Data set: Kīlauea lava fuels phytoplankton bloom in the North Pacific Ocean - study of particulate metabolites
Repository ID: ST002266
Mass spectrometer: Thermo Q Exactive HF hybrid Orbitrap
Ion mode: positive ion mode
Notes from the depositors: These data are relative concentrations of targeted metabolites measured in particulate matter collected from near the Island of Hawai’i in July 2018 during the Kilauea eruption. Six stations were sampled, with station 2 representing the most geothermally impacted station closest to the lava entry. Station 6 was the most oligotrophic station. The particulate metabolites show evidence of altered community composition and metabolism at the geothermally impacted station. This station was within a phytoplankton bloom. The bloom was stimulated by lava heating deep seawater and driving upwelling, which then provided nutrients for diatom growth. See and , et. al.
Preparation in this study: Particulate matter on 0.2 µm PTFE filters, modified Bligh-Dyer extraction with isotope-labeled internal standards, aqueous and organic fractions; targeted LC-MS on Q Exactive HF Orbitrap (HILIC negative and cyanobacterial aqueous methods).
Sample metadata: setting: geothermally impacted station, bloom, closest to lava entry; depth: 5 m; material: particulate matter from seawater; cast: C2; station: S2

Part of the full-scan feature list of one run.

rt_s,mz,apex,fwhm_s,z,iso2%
267,462.2728,5.5e4,2,-,-
268,366.2123,4.1e4,2,-,-
268,111.5379,4.0e4,8,-,-
268,123.0456,4.8e4,7,-,-
269,226.0163,4.0e4,3,-,-
269,156.9906,2.5e5,5,-,-
269,157.0858,5.4e4,2,-,-
269,280.1754,4.7e4,3,-,-
269,104.5323,3.9e4,4,-,-
270,94.5463,1.5e5,5,-,-
270,520.3331,8.9e5,3,1,4
270,503.3064,8.4e4,3,-,-
270,525.2885,4.1e4,3,-,-
271,111.0205,5.9e5,10,-,-
273,188.5634,1.6e5,18,-,-
273,169.9773,5.9e5,538,-,-
273,156.9906,2.5e5,3,-,-
273,249.1536,5.4e4,2,-,-
273,222.5912,4.5e4,3,-,-
274,99.0141,5.9e4,6,-,-
274,111.5220,5.3e4,4,-,-
275,95.0496,8.8e5,4,-,-
275,94.5459,1.5e5,7,-,-
275,534.3124,1.2e5,3,1,-
276,156.9906,2.3e5,5,-,-
276,340.2594,7.4e4,3,-,-
276,123.0456,5.3e4,5,-,-
277,95.0496,8.1e5,2,-,-
277,111.9847,1.5e5,406,-,-
277,381.1375,3.8e4,2,-,-
278,216.0952,8.2e4,9,-,-
279,157.0858,5.2e4,2,-,-
279,95.0496,8.0e5,1,-,-
280,111.0206,5.7e5,4,-,-
280,94.5461,1.5e5,4,-,-
280,156.9906,2.7e5,8,-,-
280,548.2914,4.2e4,2,-,-
280,111.0920,7.7e4,2,-,-
281,222.5900,5.2e4,3,-,-
281,95.0496,7.8e5,3,-,-
282,123.0457,6.4e4,8,-,-
282,111.5221,5.5e4,10,-,-
283,193.1020,6.2e4,3,-,-
283,216.0944,8.1e4,32,-,-
283,188.5634,1.5e5,7,-,-
283,119.0857,4.3e4,14,-,-
283,111.5380,4.0e4,3,-,-
284,95.0496,7.6e5,3,-,-
285,197.1172,1.5e5,4,-,-
286,99.0140,5.3e4,5,-,-
286,94.5458,1.4e5,2,-,-
286,506.2993,4.7e4,2,-,-
287,289.1665,7.7e4,2,-,-
287,111.5380,3.9e4,7,-,-
287,564.3593,6.2e5,2,1,5
287,539.3794,5.1e5,2,1,5
287,569.3152,5.2e4,2,-,-
287,547.3327,5.1e4,3,-,-
288,329.1595,3.9e4,2,-,-
288,640.8644,3.8e4,3,2,-
288,156.9906,2.4e5,1,-,-
288,166.0801,1.3e5,14,-,-
288,111.5221,5.9e4,5,-,-
288,157.0859,5.3e4,10,-,-
288,95.0496,7.9e5,4,-,-
288,99.0141,5.4e4,9,-,-
289,247.1742,7.1e4,5,-,-
289,229.1637,2.6e5,5,1,-
289,171.1015,4.5e4,9,-,-
289,111.5411,2.6e5,20,-,-
290,111.0209,5.2e5,2,-,-
290,329.1293,4.0e4,2,-,-
292,578.3385,1.2e5,2,-,-
292,111.5217,4.7e4,2,-,-
292,268.8813,3.9e4,37,-,-
292,156.9906,2.3e5,4,-,-
292,188.5633,1.5e5,6,-,-
292,123.0457,6.0e4,2,-,-
292,185.1165,4.4e4,5,-,-
293,94.5461,1.5e5,5,-,-
293,157.0859,5.2e4,6,-,-
293,326.1737,4.3e4,2,-,-
294,318.1875,2.3e5,2,2,-
294,619.4031,9.3e4,2,1,-
294,310.1987,3.8e4,2,-,-
294,671.3450,3.8e4,2,-,-
294,111.5377,4.6e4,3,-,-
294,95.0496,8.4e5,5,-,-
295,95.0496,8.5e5,1,-,-
295,548.2719,6.2e5,3,1,8
295,293.6127,6.9e4,2,-,-
295,570.2539,5.1e4,2,-,-
296,111.0205,5.6e5,4,-,-
296,212.1645,1.3e5,3,-,-
296,99.0140,4.7e4,2,-,-
296,195.1379,4.0e4,11,-,-
297,266.0610,5.1e4,4,-,-
297,307.0874,4.9e4,4,-,-
297,99.0140,5.5e4,2,-,-
297,111.5221,5.4e4,6,-,-
